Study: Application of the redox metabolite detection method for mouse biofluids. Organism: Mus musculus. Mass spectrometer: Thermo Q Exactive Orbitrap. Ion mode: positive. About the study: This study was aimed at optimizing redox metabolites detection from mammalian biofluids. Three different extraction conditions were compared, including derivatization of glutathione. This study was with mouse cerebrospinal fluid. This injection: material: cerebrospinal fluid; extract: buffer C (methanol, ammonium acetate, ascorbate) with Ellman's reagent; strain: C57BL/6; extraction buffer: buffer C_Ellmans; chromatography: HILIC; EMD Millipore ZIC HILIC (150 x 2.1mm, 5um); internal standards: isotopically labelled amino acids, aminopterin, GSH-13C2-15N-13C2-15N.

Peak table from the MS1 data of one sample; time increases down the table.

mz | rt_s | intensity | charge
249.205 | 120 | 6.6e4 | -
177.054 | 120 | 5.2e4 | -
626.030 | 120 | 5.1e4 | -
358.294 | 120 | 4.6e4 | -
506.414 | 120 | 3.4e4 | -
190.050 | 120 | 3.2e4 | -
99.055 | 120 | 3.2e4 | -
239.127 | 121 | 7.0e4 | -
424.026 | 121 | 7.0e4 | -
200.201 | 121 | 4.8e4 | -
758.220 | 121 | 4.0e4 | -
449.293 | 121 | 3.9e4 | -
253.179 | 121 | 3.9e4 | -
189.148 | 121 | 3.9e4 | -
291.252 | 121 | 3.5e4 | -
186.185 | 121 | 3.2e4 | -
320.170 | 123 | 8.1e4 | -
175.148 | 123 | 8.0e4 | -
233.174 | 123 | 7.4e4 | -
595.034 | 123 | 5.8e4 | -
376.233 | 123 | 5.4e4 | -
237.185 | 123 | 5.1e4 | -
308.279 | 123 | 3.8e4 | -
143.106 | 123 | 3.7e4 | -
301.284 | 124 | 1.2e5 | -
211.169 | 124 | 1.2e5 | -
348.201 | 124 | 8.7e4 | -
284.221 | 124 | 5.6e4 | -
321.018 | 124 | 5.4e4 | -
308.206 | 124 | 5.1e4 | -
225.148 | 124 | 4.6e4 | -
624.998 | 124 | 4.3e4 | -
332.279 | 124 | 4.1e4 | -
256.227 | 124 | 3.9e4 | -
309.226 | 126 | 8.5e4 | -
225.196 | 126 | 4.8e4 | -
217.107 | 127 | 1.1e5 | -
280.175 | 127 | 1.0e5 | -
458.231 | 127 | 6.4e4 | -
263.148 | 127 | 6.3e4 | -
821.740 | 127 | 5.2e4 | -
354.123 | 127 | 4.1e4 | -
259.237 | 129 | 4.9e4 | -
164.107 | 129 | 4.6e4 | -
200.164 | 130 | 1.1e5 | -
708.486 | 130 | 1.0e5 | -
175.096 | 130 | 7.8e4 | -
138.994 | 130 | 5.2e4 | -
115.123 | 130 | 3.8e4 | -
128.062 | 132 | 1.2e5 | -
239.996 | 132 | 1.2e5 | -
537.165 | 132 | 1.2e5 | -
116.062 | 132 | 1.0e5 | -
520.331 | 132 | 9.9e4 | -
165.028 | 132 | 8.5e4 | -
144.927 | 132 | 8.5e4 | -
312.167 | 132 | 7.9e4 | -
167.007 | 132 | 6.5e4 | -
254.075 | 132 | 6.0e4 | -
237.091 | 132 | 5.9e4 | -
237.169 | 132 | 4.9e4 | -
752.512 | 132 | 4.7e4 | -
97.991 | 132 | 4.7e4 | -
809.740 | 132 | 4.6e4 | -
186.196 | 132 | 4.5e4 | -
229.190 | 132 | 4.4e4 | -
239.998 | 133 | 7.6e4 | -
129.070 | 133 | 6.5e4 | -
400.253 | 133 | 6.2e4 | -
400.305 | 133 | 6.1e4 | -
327.077 | 133 | 5.8e4 | -
186.149 | 133 | 5.3e4 | -
410.186 | 133 | 4.3e4 | -
376.304 | 133 | 3.3e4 | -
236.083 | 135 | 1.1e5 | -
240.196 | 135 | 1.0e5 | -
115.075 | 135 | 5.4e4 | -
189.091 | 135 | 3.2e4 | -
151.031 | 136 | 1.1e5 | -
308.169 | 136 | 1.0e5 | -
191.043 | 136 | 6.9e4 | -
150.091 | 136 | 4.7e4 | -
169.122 | 136 | 3.9e4 | -
343.295 | 138 | 1.3e5 | -
172.133 | 138 | 1.2e5 | -
326.377 | 138 | 7.5e4 | -
208.070 | 138 | 7.2e4 | -
168.039 | 138 | 7.1e4 | -
141.010 | 138 | 6.9e4 | -
148.025 | 138 | 6.7e4 | -
91.054 | 138 | 6.2e4 | -
182.190 | 138 | 6.0e4 | -
364.136 | 138 | 5.7e4 | -
243.206 | 138 | 5.2e4 | -
821.739 | 138 | 4.1e4 | -
231.123 | 139 | 1.0e5 | -
226.069 | 139 | 7.6e4 | -
253.100 | 139 | 5.3e4 | -
203.183 | 139 | 5.3e4 | -
416.285 | 139 | 5.2e4 | -
577.413 | 139 | 5.1e4 | -
141.091 | 139 | 4.6e4 | -
212.212 | 139 | 3.9e4 | -
123.080 | 139 | 3.4e4 | -
259.237 | 141 | 4.1e4 | -
372.258 | 142 | 1.2e5 | -
230.174 | 142 | 8.4e4 | -
275.232 | 142 | 6.6e4 | -
324.143 | 142 | 5.7e4 | -
122.096 | 142 | 5.1e4 | -
327.200 | 144 | 7.6e4 | -
614.482 | 144 | 7.6e4 | -
165.112 | 144 | 6.5e4 | -
372.065 | 144 | 6.5e4 | -
280.175 | 144 | 5.6e4 | -
173.201 | 144 | 5.0e4 | -
227.211 | 144 | 4.9e4 | -
155.118 | 144 | 4.8e4 | -
334.337 | 144 | 4.4e4 | -
422.383 | 144 | 4.3e4 | -
600.467 | 144 | 2.9e4 | -
224.028 | 145 | 1.0e5 | -
158.117 | 145 | 1.0e5 | -
156.138 | 145 | 9.4e4 | -
142.122 | 145 | 8.9e4 | -
362.253 | 145 | 8.9e4 | -
128.107 | 145 | 7.0e4 | -
140.107 | 145 | 5.9e4 | -
461.024 | 145 | 5.6e4 | -
107.070 | 145 | 5.0e4 | -
571.941 | 145 | 4.7e4 | -
616.477 | 145 | 4.7e4 | -
151.112 | 145 | 4.7e4 | -
153.102 | 145 | 4.3e4 | -
270.217 | 145 | 4.2e4 | -
173.118 | 145 | 4.2e4 | -
444.307 | 145 | 4.1e4 | -
309.226 | 145 | 4.0e4 | -
252.122 | 145 | 3.7e4 | -
115.075 | 145 | 3.3e4 | -
74.098 | 147 | 1.3e5 | -
563.052 | 147 | 1.3e5 | -
327.064 | 147 | 1.1e5 | -
539.977 | 147 | 9.1e4 | -
561.959 | 147 | 9.0e4 | -
227.987 | 147 | 8.6e4 | -
245.954 | 147 | 7.4e4 | -
315.263 | 147 | 4.7e4 | -
466.409 | 147 | 4.0e4 | -
174.149 | 148 | 1.2e5 | -
223.052 | 148 | 8.9e4 | -
437.046 | 148 | 5.7e4 | -
117.102 | 148 | 5.5e4 | -
283.030 | 148 | 4.9e4 | -
149.071 | 148 | 4.5e4 | -
251.046 | 148 | 3.6e4 | -
101.060 | 148 | 3.6e4 | -
164.067 | 148 | 2.8e4 | -
122.060 | 150 | 3.4e4 | -
225.049 | 150 | 3.2e4 | -
143.106 | 150 | 3.1e4 | -
97.991 | 151 | 4.2e4 | -
142.086 | 151 | 2.7e4 | -
177.112 | 153 | 1.2e5 | -
339.263 | 153 | 9.5e4 | -
177.046 | 153 | 8.7e4 | -
197.054 | 153 | 7.5e4 | -
209.072 | 153 | 7.5e4 | -
242.093 | 153 | 7.4e4 | -
431.036 | 153 | 7.0e4 | -
226.098 | 153 | 6.9e4 | -
185.128 | 153 | 5.0e4 | -
132.102 | 153 | 4.6e4 | -
99.055 | 153 | 3.6e4 | -
308.952 | 153 | 2.7e4 | -
295.237 | 154 | 1.3e5 | -
205.041 | 154 | 7.4e4 | -
221.121 | 154 | 5.7e4 | -
141.138 | 154 | 4.3e4 | -
496.420 | 154 | 3.7e4 | -
160.181 | 154 | 3.6e4 | -
422.337 | 154 | 3.0e4 | -
685.201 | 154 | 2.8e4 | -
109.101 | 154 | 2.7e4 | -
162.099 | 154 | 2.4e4 | -
240.114 | 156 | 7.9e4 | -
673.929 | 156 | 6.7e4 | -
810.946 | 156 | 5.4e4 | -
357.282 | 156 | 4.6e4 | -
74.114 | 156 | 4.6e4 | -
174.112 | 156 | 4.3e4 | -
270.315 | 157 | 4.5e4 | -
832.928 | 157 | 4.2e4 | -
172.181 | 157 | 3.6e4 | -
135.080 | 157 | 3.6e4 | -
439.381 | 157 | 2.6e4 | -
222.109 | 159 | 8.8e4 | -
443.933 | 159 | 6.6e4 | -
139.086 | 159 | 5.1e4 | -
533.387 | 159 | 4.9e4 | -
197.127 | 159 | 4.9e4 | -
452.394 | 159 | 4.8e4 | -
296.242 | 159 | 4.4e4 | -
758.219 | 159 | 4.2e4 | -
173.119 | 159 | 3.6e4 | -
795.723 | 159 | 2.8e4 | -
126.055 | 159 | 2.7e4 | -
792.704 | 159 | 2.5e4 | -
252.159 | 159 | 2.4e4 | -
498.099 | 160 | 1.2e5 | -
254.115 | 160 | 7.4e4 | -
293.222 | 160 | 6.4e4 | -
546.463 | 160 | 5.8e4 | -
169.170 | 160 | 5.1e4 | -
929.834 | 160 | 4.2e4 | -
432.237 | 160 | 3.5e4 | -
333.299 | 160 | 3.4e4 | -
482.272 | 160 | 3.3e4 | -
280.175 | 160 | 3.3e4 | -
846.751 | 160 | 3.2e4 | -
459.415 | 160 | 3.0e4 | -
489.303 | 160 | 2.9e4 | -
410.186 | 160 | 2.8e4 | -
356.221 | 160 | 2.8e4 | -
782.720 | 160 | 2.5e4 | -
172.097 | 163 | 6.4e4 | -
198.052 | 163 | 5.4e4 | -
682.595 | 163 | 3.7e4 | -
740.674 | 163 | 3.6e4 | -
124.039 | 163 | 2.8e4 | -
148.060 | 165 | 2.5e4 | -
366.075 | 166 | 3.8e4 | -
138.055 | 166 | 2.7e4 | -
269.963 | 168 | 7.7e4 | -
520.436 | 168 | 6.3e4 | -
760.901 | 168 | 5.4e4 | -
309.217 | 168 | 5.4e4 | -
138.091 | 168 | 5.2e4 | -
140.034 | 168 | 4.1e4 | -
834.752 | 168 | 3.8e4 | -
621.438 | 168 | 3.8e4 | -
233.174 | 168 | 3.6e4 | -
227.175 | 168 | 3.3e4 | -
574.494 | 168 | 3.1e4 | -
154.086 | 169 | 3.5e4 | -
853.801 | 169 | 2.9e4 | -
865.801 | 169 | 2.8e4 | -
299.079 | 171 | 3.5e4 | -
127.075 | 171 | 3.4e4 | -
116.016 | 172 | 9.6e4 | -
133.086 | 172 | 9.3e4 | -
284.934 | 172 | 8.3e4 | -
808.736 | 172 | 5.6e4 | -
270.956 | 172 | 4.6e4 | -
530.905 | 172 | 3.7e4 | -
287.221 | 172 | 2.9e4 | -
186.185 | 172 | 2.7e4 | -
657.584 | 172 | 2.7e4 | -
172.141 | 172 | 2.3e4 | -
130.086 | 174 | 8.0e4 | -
251.123 | 174 | 7.0e4 | -
165.048 | 174 | 5.8e4 | -
355.980 | 174 | 4.7e4 | -
173.078 | 174 | 3.6e4 | -
74.060 | 174 | 3.4e4 | -
246.206 | 174 | 3.3e4 | -
933.862 | 174 | 3.1e4 | -
811.755 | 174 | 2.8e4 | -
600.467 | 174 | 2.8e4 | -
710.627 | 174 | 2.5e4 | -
193.122 | 174 | 2.5e4 | -
153.127 | 174 | 2.4e4 | -
188.055 | 175 | 8.6e4 | -
515.934 | 175 | 4.1e4 | -
768.704 | 175 | 4.0e4 | -
155.154 | 175 | 3.9e4 | -
205.137 | 175 | 3.8e4 | -
665.465 | 175 | 3.7e4 | -
444.308 | 175 | 3.7e4 | -
825.770 | 175 | 3.6e4 | -
308.952 | 175 | 2.8e4 | -
388.253 | 175 | 2.6e4 | -
278.268 | 175 | 2.6e4 | -
464.143 | 175 | 2.4e4 | -
493.407 | 177 | 5.1e4 | -
190.144 | 177 | 4.5e4 | -
901.802 | 177 | 4.1e4 | -
926.813 | 177 | 2.9e4 | -
139.018 | 177 | 2.6e4 | -
220.182 | 177 | 2.5e4 | -
413.340 | 177 | 2.4e4 | -
206.138 | 178 | 6.2e4 | -
862.783 | 178 | 5.1e4 | -
344.996 | 178 | 4.9e4 | -
907.847 | 178 | 3.1e4 | -
890.813 | 178 | 2.9e4 | -
156.102 | 178 | 2.7e4 | -
838.781 | 180 | 4.7e4 | 1
837.770 | 180 | 4.3e4 | -
268.175 | 180 | 3.5e4 | -
115.075 | 180 | 3.4e4 | -
766.689 | 180 | 3.3e4 | -
140.107 | 180 | 2.9e4 | -
112.076 | 180 | 2.6e4 | -
96.044 | 180 | 2.6e4 | -
360.977 | 181 | 5.0e4 | -
169.133 | 181 | 4.0e4 | -
333.299 | 181 | 3.4e4 | -
115.123 | 181 | 3.1e4 | -
473.102 | 181 | 3.1e4 | -
306.299 | 181 | 3.1e4 | -
490.110 | 181 | 2.8e4 | -
444.404 | 181 | 2.3e4 | -
332.998 | 181 | 2.2e4 | -
417.039 | 183 | 7.0e4 | -
149.013 | 183 | 6.8e4 | -
477.397 | 183 | 5.7e4 | -
111.055 | 183 | 5.3e4 | -
103.955 | 183 | 5.2e4 | -
471.104 | 183 | 4.9e4 | -
233.914 | 183 | 4.4e4 | -
122.060 | 183 | 3.6e4 | -
137.071 | 184 | 1.1e5 | -
358.979 | 184 | 8.9e4 | -
317.149 | 184 | 3.8e4 | -
235.913 | 184 | 3.7e4 | -
750.855 | 184 | 2.8e4 | -
102.055 | 186 | 6.5e4 | -
411.953 | 186 | 4.1e4 | -
121.966 | 186 | 2.9e4 | -
506.883 | 186 | 2.9e4 | -
880.825 | 186 | 2.9e4 | -
252.123 | 186 | 2.6e4 | -
185.201 | 186 | 2.6e4 | -
455.178 | 187 | 8.7e4 | -
418.024 | 187 | 5.6e4 | -
601.522 | 187 | 4.4e4 | -
198.112 | 187 | 3.6e4 | -
846.751 | 187 | 3.2e4 | -
143.107 | 187 | 3.2e4 | -
355.284 | 187 | 3.1e4 | -
294.263 | 187 | 2.7e4 | -
344.227 | 187 | 2.7e4 | -
151.012 | 187 | 2.6e4 | -
183.149 | 187 | 2.2e4 | -
265.190 | 189 | 8.5e4 | -
251.175 | 189 | 3.9e4 | -
242.284 | 189 | 3.7e4 | -
312.227 | 189 | 3.3e4 | -
79.021 | 189 | 2.9e4 | -
295.201 | 189 | 2.4e4 | -
127.050 | 190 | 2.3e4 | -
500.875 | 192 | 3.9e4 | -
143.039 | 192 | 2.5e4 | -
252.159 | 192 | 2.1e4 | -
932.824 | 193 | 6.2e4 | -
226.159 | 193 | 4.3e4 | -
240.142 | 193 | 3.9e4 | -
177.054 | 193 | 3.0e4 | -
410.187 | 193 | 2.6e4 | -
708.512 | 193 | 2.1e4 | -
170.117 | 195 | 6.5e4 | -
188.129 | 195 | 3.7e4 | -
162.099 | 195 | 3.2e4 | -
237.169 | 195 | 3.1e4 | -
279.206 | 196 | 9.9e4 | -
484.900 | 196 | 9.7e4 | -
256.263 | 196 | 4.6e4 | -
178.035 | 196 | 3.9e4 | -
682.596 | 196 | 3.4e4 | -
337.143 | 196 | 2.5e4 | -
480.948 | 198 | 9.7e4 | -
268.175 | 198 | 5.8e4 | -
498.100 | 198 | 5.3e4 | -
378.357 | 198 | 4.7e4 | -
136.039 | 198 | 4.5e4 | -
432.236 | 198 | 3.7e4 | -
346.310 | 198 | 3.4e4 | -
384.253 | 198 | 3.2e4 | -
138.055 | 198 | 2.8e4 | -
273.184 | 199 | 3.2e4 | -
662.019 | 199 | 3.0e4 | -
657.584 | 199 | 2.9e4 | -
481.941 | 201 | 4.3e4 | -
214.253 | 201 | 3.9e4 | -
600.467 | 201 | 2.9e4 | -
127.075 | 201 | 2.6e4 | -
408.272 | 202 | 6.4e4 | -
905.890 | 202 | 4.8e4 | -
178.122 | 204 | 1.1e5 | -
141.066 | 204 | 8.6e4 | -
425.287 | 204 | 6.2e4 | -
528.910 | 204 | 5.9e4 | -
380.241 | 204 | 5.6e4 | -
171.185 | 204 | 5.0e4 | -
97.653 | 204 | 4.9e4 | -
355.116 | 204 | 4.5e4 | -
487.999 | 204 | 4.2e4 | -
164.067 | 204 | 4.1e4 | -
491.947 | 204 | 4.0e4 | -
